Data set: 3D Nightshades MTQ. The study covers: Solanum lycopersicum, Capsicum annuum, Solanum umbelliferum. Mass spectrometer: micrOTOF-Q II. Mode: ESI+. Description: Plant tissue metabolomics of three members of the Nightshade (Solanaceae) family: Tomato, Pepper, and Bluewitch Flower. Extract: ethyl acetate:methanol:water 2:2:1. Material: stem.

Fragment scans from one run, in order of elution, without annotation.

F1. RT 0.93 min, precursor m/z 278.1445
91.0522:174
92.0551:27
93.0686:274
108.0168:26
110.0953:188
123.0154:16
151.0421:627
152.0479:22
263.1186:15
278.1415:999

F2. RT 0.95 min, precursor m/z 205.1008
91.0546:77
115.0551:163
116.0548:31
117.0641:152
118.0663:999
119.0721:105
130.0671:136
131.0767:27
132.0810:339
141.0567:23
142.0672:149
143.0720:412
144.0812:280
146.0615:493
147.0637:32
155.0588:45
159.0921:123
170.0623:140
188.0736:22

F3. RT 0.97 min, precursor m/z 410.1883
91.0511:76
93.0681:207
110.0950:223
111.0997:25
121.0286:122
163.0439:25
248.1296:999
249.1299:123
278.1377:30

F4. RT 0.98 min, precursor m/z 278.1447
91.0541:181
92.0546:31
93.0682:420
94.0737:80
110.0961:200
111.1028:25
123.0397:24
140.1119:24
151.0407:999
152.0461:42
160.1994:24
263.1252:21

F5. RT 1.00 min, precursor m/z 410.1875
93.0668:112
108.0811:29
110.0996:103
114.0667:30
142.1221:34
163.0491:26
246.9874:26
248.1319:344
249.1324:75
410.1815:999

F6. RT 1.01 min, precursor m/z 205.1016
98.9703:41
115.0562:179
116.0655:31
117.0579:176
118.0652:999
119.0733:56
120.0738:25
130.0649:210
131.0721:26
132.0812:186
142.0642:155
143.0729:234
144.0805:199
146.0607:520
147.0626:33
155.0614:30
159.0909:45
170.0608:146
188.0764:37

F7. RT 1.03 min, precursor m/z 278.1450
91.0531:100
93.0682:250
94.0731:29
95.1000:13
108.0215:22
110.0966:190
111.0977:12
140.1054:19
147.0431:14
151.0411:492
152.0422:67
204.0977:15
241.1222:12
263.1172:17
278.1411:999

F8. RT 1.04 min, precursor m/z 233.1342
91.0528:472
93.0690:999
106.0288:587
110.0966:816
111.1002:145
119.0497:511
123.0559:68
124.0368:190
147.0467:802

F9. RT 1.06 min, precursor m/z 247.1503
91.0538:140
92.0579:44
93.0680:435
95.0763:34
106.0347:34
110.0940:99
120.0809:49
121.0370:57
124.1129:916
125.1191:165
147.0472:38
155.0817:31
247.1474:999

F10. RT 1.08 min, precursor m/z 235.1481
91.0536:144
93.0679:81
110.0956:30
119.0485:579
120.0514:61
123.0821:26
147.0457:999
148.0511:70
233.1273:106

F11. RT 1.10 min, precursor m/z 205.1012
91.0517:66
115.0582:148
116.0582:41
117.0628:120
118.0666:999
119.0689:48
128.0494:23
130.0657:155
132.0823:288
142.0657:181
143.0723:644
144.0816:402
145.0851:62
146.0609:716
147.0647:79
155.0633:70
159.0922:80
170.0652:95
171.0601:31
188.0795:29

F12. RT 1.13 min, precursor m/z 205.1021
91.0527:50
115.0558:104
117.0626:138
118.0660:999
119.0690:136
130.0646:205
131.0719:42
132.0808:223
133.0819:21
142.0670:200
143.0734:326
144.0800:217
145.0837:45
146.0618:628
147.0628:43
155.0643:25
158.0842:21
159.0935:106
170.0614:118
188.0728:39

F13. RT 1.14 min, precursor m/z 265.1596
89.0371:32
91.0548:64
108.0798:83
117.0340:539
121.0294:387
122.0286:62
126.0930:90
132.9763:24
134.0356:34
135.0407:41
145.0296:999
146.0360:55
147.0376:25
149.0605:250
150.0597:32
162.0359:41
163.0356:23
177.0558:273
178.0622:40

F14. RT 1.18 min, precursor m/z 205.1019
91.0548:38
115.0546:122
116.0582:27
117.0595:112
118.0659:999
119.0685:72
130.0659:184
131.0692:48
132.0817:315
142.0661:215
143.0725:394
144.0809:361
145.0831:50
146.0618:418
147.0664:58
155.0615:39
159.0910:65
160.0776:43
170.0642:123
171.0630:24
188.0756:33

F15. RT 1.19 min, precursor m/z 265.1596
91.0558:27
93.0554:27
108.0805:85
117.0331:332
118.0341:51
121.0294:519
122.0314:52
126.0943:45
134.0355:53
137.0574:24
145.0286:999
146.0334:90
149.0601:173
177.0556:489
178.0623:37
248.1270:28

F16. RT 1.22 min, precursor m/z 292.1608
91.0496:41
92.0532:44
93.0702:63
95.0800:58
119.0506:150
124.1116:595
125.1128:73
147.0449:210
218.1174:41
292.1576:999

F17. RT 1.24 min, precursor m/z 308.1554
91.0516:257
93.0670:316
94.0699:36
110.0963:120
124.1103:265
125.1201:46
146.0592:41
181.0539:464
308.1515:999

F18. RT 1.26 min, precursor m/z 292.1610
91.0535:143
93.0684:262
95.0835:80
96.0932:55
108.0214:54
109.0265:86
119.0476:103
120.0527:81
124.1133:337
125.1194:64
147.0441:208
148.0497:49
151.0389:159
175.0322:38
178.0005:38
204.0989:55
275.1804:47
292.1578:999

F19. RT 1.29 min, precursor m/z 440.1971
91.0511:51
93.0681:136
94.0730:35
110.0955:155
147.0463:85
151.0404:142
260.1383:32
277.1674:88
278.1401:985
279.1435:142
280.1438:22
319.1801:20
440.1917:999

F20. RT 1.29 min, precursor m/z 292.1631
91.0514:201
93.0671:487
97.0831:100
119.0490:221
124.1124:999
125.1099:86
147.0468:358
148.0506:76
151.0383:166
152.0438:113
178.0020:55
277.1254:74
290.1428:104

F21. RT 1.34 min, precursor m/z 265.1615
89.0374:30
117.0344:443
118.0381:27
121.0299:83
134.0372:45
145.0300:999
146.0327:54
149.0612:243
150.0626:24
177.0574:405
178.0595:32

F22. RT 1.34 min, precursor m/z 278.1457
91.0527:255
93.0690:435
94.0685:30
110.0970:342
111.0973:21
140.1068:27
151.0411:999
152.0444:54

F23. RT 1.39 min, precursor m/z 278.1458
91.0531:220
92.0576:29
93.0685:430
94.0705:32
110.0966:275
140.1094:24
151.0410:999
152.0449:88

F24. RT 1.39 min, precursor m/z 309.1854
91.0525:145
93.0685:188
94.0731:30
98.9703:16
108.0187:15
110.0959:81
112.1096:11
119.0514:19
124.1129:158
125.1132:15
138.0648:18
140.0477:11
140.1045:16
147.0472:22
153.0546:43
171.0653:20
181.0541:308
182.0605:39
185.9965:15
219.0522:12
270.2852:19
309.1817:999

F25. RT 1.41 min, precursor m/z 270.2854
124.1098:92
160.0507:132
181.0524:48
268.1782:44
270.2816:999

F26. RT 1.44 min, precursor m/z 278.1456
91.0533:256
93.0692:467
94.0708:39
110.0963:286
111.0980:57
140.1077:59
151.0411:999
152.0446:109
153.0454:22
263.1159:22

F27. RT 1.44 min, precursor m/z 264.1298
91.0522:36
93.0349:21
108.0814:107
121.0308:999
122.0323:72
126.0929:100
145.0285:23

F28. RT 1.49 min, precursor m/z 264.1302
89.0366:20
91.0542:65
108.0801:159
117.0310:27
121.0299:999
122.0328:55
126.0923:103
145.0288:135
149.0623:49
177.0569:126
262.1407:22

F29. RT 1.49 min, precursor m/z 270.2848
91.0495:55
93.0665:27
145.0551:34
226.2525:30
270.2811:999

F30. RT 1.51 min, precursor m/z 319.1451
93.0665:157
109.0993:77
124.1109:242
145.0338:66
177.0592:184
181.0526:54
221.0846:56
235.0574:50
253.0546:44
261.1325:999
262.1313:197
278.1416:87

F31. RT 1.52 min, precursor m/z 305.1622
85.0271:50
91.0531:177
92.0573:90
93.0688:447
110.0382:75
110.0960:123
120.0800:38
126.0345:51
137.0601:37
139.0386:41
149.0198:34
171.0645:35
181.0507:999
185.9962:48
202.0466:52

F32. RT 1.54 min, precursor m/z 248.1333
91.0521:683
93.0689:897
94.0712:102
95.0710:99
98.9703:111
110.0985:545
115.0522:120
120.0502:75
121.0305:999
122.0283:193
124.0860:159
163.0358:132

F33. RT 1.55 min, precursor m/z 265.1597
95.0463:31
106.0404:28
112.1127:63
113.1155:33
117.0336:391
118.0369:73
120.0784:34
121.0312:64
123.0447:317
124.0501:28
126.0937:40
134.0318:49
135.0420:28
145.0295:999
146.0360:58
149.0609:209
162.0312:27
163.0381:31
165.0639:27
177.0559:610
178.0580:51
222.1138:41

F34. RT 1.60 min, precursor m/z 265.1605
89.0370:22
117.0343:355
118.0376:27
123.0453:48
134.0374:55
145.0295:999
146.0329:53
149.0610:208
177.0575:487
178.0609:43

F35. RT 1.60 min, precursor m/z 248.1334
91.0540:163
93.0681:582
110.0955:324
111.0975:95
117.0295:55
121.0301:835
122.0287:57
123.0470:115
124.1142:52
133.0287:147
136.0498:68
145.0311:75
147.0430:85
151.0434:65
161.0236:76
163.0423:97
190.0435:49
223.0820:59
232.1022:45
234.1136:98
239.0684:50
248.1311:999

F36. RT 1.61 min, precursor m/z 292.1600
91.0506:144
93.0677:189
96.0834:22
108.0246:20
108.0807:58
110.0973:54
119.0499:87
124.1137:248
125.1191:41
126.0929:32
128.1208:32
138.0517:32
147.0446:325
148.0510:33
151.0418:999
152.0379:41
167.0360:68
277.1425:26
292.1566:443

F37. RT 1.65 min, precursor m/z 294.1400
91.0532:212
92.0560:84
93.0679:392
94.0714:117
108.0790:42
110.0937:126
119.0506:83
124.1135:605
125.1152:81
136.0775:112
137.0801:57
138.0525:125
139.0557:54
147.0454:174
148.0534:86
151.0419:336
152.0411:57
175.0428:51
207.0659:146
208.0695:59
229.1301:46
292.1581:999

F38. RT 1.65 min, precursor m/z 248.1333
91.0518:274
92.0560:59
93.0177:16
93.0691:579
94.0700:50
95.0689:22
110.0954:286
111.0974:38
121.0297:527
122.0388:39
124.1164:38
125.0275:21
132.0482:15
154.0312:26
174.0267:21
203.0748:22
207.0661:28
208.0502:15
223.0723:25
248.1304:999

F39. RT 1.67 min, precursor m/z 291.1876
91.0518:60
93.0688:236
95.0744:50
96.0808:39
110.0718:39
119.0422:42
124.1127:999
125.1161:65
133.0353:48
147.0421:74
151.0416:247
152.0442:30
167.0321:46
207.0666:40
275.1505:21
277.1397:57
278.1379:41
289.1310:38

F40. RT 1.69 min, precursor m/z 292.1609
91.0515:221
93.0682:228
95.0850:80
96.0806:45
119.0472:157
120.0806:37
124.1127:999
125.1144:63
147.0455:411
151.0419:223
173.0357:23
175.0392:294
179.0719:70
207.0650:221
277.1353:88

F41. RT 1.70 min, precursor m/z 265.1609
89.0385:56
93.0678:26
112.1126:25
117.0341:328
121.0581:25
123.0470:59
134.0361:104
135.0451:69
136.0505:22
145.0296:245
149.0610:302
150.0717:34
162.0371:49
163.0407:201
177.0570:999
178.0618:98
221.1203:22
243.0746:22

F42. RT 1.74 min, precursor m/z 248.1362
91.0532:468
92.0587:69
93.0686:803
94.0697:23
105.0298:33
110.0958:611
111.0986:36
117.0336:23
121.0295:999
122.0304:59

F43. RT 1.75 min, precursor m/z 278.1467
91.0530:194
93.0688:416
94.0728:27
110.0963:316
111.0977:28
147.0454:24
151.0415:999
152.0452:45

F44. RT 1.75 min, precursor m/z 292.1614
91.0520:125
93.0688:353
94.0739:51
96.0820:34
124.1131:999
125.1176:60
147.0444:66
148.0500:22
151.0418:135
192.0433:21
217.1331:25
218.0263:28
229.1342:25
247.1507:23
275.1444:31
277.1346:32

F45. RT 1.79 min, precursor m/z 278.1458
91.0527:133
93.0686:286
94.0733:23
110.0966:152
151.0421:605
152.0438:47
278.1422:999

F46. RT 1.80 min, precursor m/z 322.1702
91.0518:23
93.0669:136
95.0862:24
124.1136:348
125.1160:115
145.0312:25
167.0734:38
181.0524:93
182.0569:29
233.1248:18
241.1030:26
248.1390:33
262.1688:20
278.1466:20
279.1383:41
304.1536:33
307.1471:42
320.1742:18
322.1678:999

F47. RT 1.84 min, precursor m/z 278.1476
91.0537:221
92.0567:21
93.0695:388
94.0714:23
110.0971:274
111.0984:22
151.0415:999
152.0456:62

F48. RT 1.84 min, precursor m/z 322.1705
91.0520:105
92.0532:22
93.0699:213
94.0743:69
110.0953:21
124.1128:550
125.1146:67
132.0793:20
151.0348:26
177.0590:32
181.0487:40
182.0533:25
188.0189:26
278.1379:68
279.1381:36
307.1515:27
318.1703:27
320.1689:28
322.1674:999

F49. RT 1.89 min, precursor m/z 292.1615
91.0532:126
93.0686:317
94.0716:30
95.0833:42
96.0781:33
124.1138:999
125.1160:127
147.0463:127
151.0412:158
152.0431:31
277.1330:48

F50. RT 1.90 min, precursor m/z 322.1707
91.0518:75
93.0671:169
94.0702:36
95.0817:23
118.0650:17
119.0840:13
122.0987:12
124.1131:501
125.1169:29
167.0712:11
181.0529:71
195.0677:19
234.0219:10
287.0427:10
306.1363:23
307.1512:22
322.1663:999

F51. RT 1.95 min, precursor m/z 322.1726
91.0544:133
93.0710:216
94.0704:27
95.0860:77
124.1124:999
125.1163:131
137.0539:26
140.0440:32
149.0638:24
177.0562:68
181.0516:99
182.0499:27
184.1287:34
189.1090:25
235.0499:26
278.1909:33
304.1501:42
306.1400:44
307.1463:102
316.0472:24
318.1757:27
320.1865:45

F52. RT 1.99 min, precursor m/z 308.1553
91.0529:485
93.0693:450
94.0609:274
100.0767:207
110.0958:472
119.0477:207
123.0416:195
123.1045:236
124.1151:536
125.1149:191
133.0370:182
137.0544:274
140.1091:348
147.0462:258
151.0468:252
153.0603:201
161.0643:163
162.0705:182
177.0561:172
181.0503:999
182.0551:233
270.2769:204

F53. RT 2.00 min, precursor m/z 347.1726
91.0501:91
93.0688:59
119.0864:28
124.1130:189
125.1130:47
131.0500:32
134.0665:22
137.0602:83
145.0287:32
151.0785:29
158.0662:27
161.0637:42
175.0692:36
176.0935:29
207.0660:28
214.1003:22
301.0946:26
318.1718:38
331.1704:34
344.1732:32
345.1608:38
347.1690:999

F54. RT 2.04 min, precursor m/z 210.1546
91.0538:378
93.0671:555
95.0809:110
96.0807:84
110.0947:50
116.9816:48
124.1127:999
125.1148:132
140.1119:74
142.1194:42
210.1513:97

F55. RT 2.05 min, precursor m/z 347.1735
91.0517:58
93.0705:63
95.0874:54
103.0530:65
122.0411:98
124.1130:510
125.1179:61
130.0666:38
132.0538:49
137.0615:157
138.0632:118
147.0738:38
160.0541:54
176.0803:111
177.0816:44
187.0804:57
207.0727:88
299.1005:54
331.1664:91
332.1727:44
345.1467:68
347.1697:999

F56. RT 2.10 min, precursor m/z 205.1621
91.0515:399
93.0668:424
94.0669:67
95.0836:106
96.0808:67
99.0443:287
100.0542:190
101.0599:150
102.0507:70
107.0540:49
109.0932:106
115.0492:67
118.0913:70
123.0852:53
124.1138:999
125.1157:208
127.0745:77
137.0951:76
140.1094:709
142.1212:146
196.1391:91
198.1563:67

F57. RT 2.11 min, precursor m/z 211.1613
91.0530:283
92.0534:22
93.0681:362
94.0709:27
95.0783:68
96.0775:29
108.0793:49
109.0885:21
110.0918:28
122.0958:30
124.1128:999
125.1155:68
211.1590:69

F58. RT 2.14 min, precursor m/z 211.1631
91.0527:287
92.0577:50
93.0685:427
94.0702:32
95.0781:32
96.0809:32
108.0817:28
109.0880:27
124.1129:999
125.1169:68
142.1227:20
211.1595:110

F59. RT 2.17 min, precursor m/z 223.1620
91.0529:303
93.0688:270
96.0780:42
107.0826:52
124.1120:999
125.1182:151
140.1093:153
156.1109:57
197.1386:52
223.1593:85

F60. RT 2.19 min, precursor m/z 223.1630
91.0525:266
93.0696:428
94.0712:47
95.0740:70
96.0787:54
105.0670:48
107.0862:32
108.0835:63
123.0786:36
124.1119:999
125.1169:117
140.1087:233
223.1605:81

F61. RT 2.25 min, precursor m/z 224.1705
91.0533:275
92.0545:27
93.0688:441
94.0655:38
95.0835:73
96.0796:108
98.0928:30
108.0778:21
109.0948:40
122.1011:21
124.1134:999
125.1161:131
140.1079:242
141.1064:30
142.1204:25
224.1694:85

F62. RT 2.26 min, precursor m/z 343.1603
93.0741:54
103.0547:98
115.0536:57
117.0701:81
119.0805:83
122.0373:276
124.1126:88
129.0670:132
131.0482:201
132.0544:154
133.0622:71
137.0604:999
138.0602:159
147.0800:325
152.0754:66
160.0541:198
163.0735:74
175.0783:518
176.0826:126
186.0676:114
187.0760:74
261.0877:92

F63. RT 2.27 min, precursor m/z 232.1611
91.0534:555
93.0675:690
94.0709:116
105.0330:999
106.0389:52
110.0968:736
122.0550:52
124.1153:148
140.1086:55
142.1263:108
159.1201:73
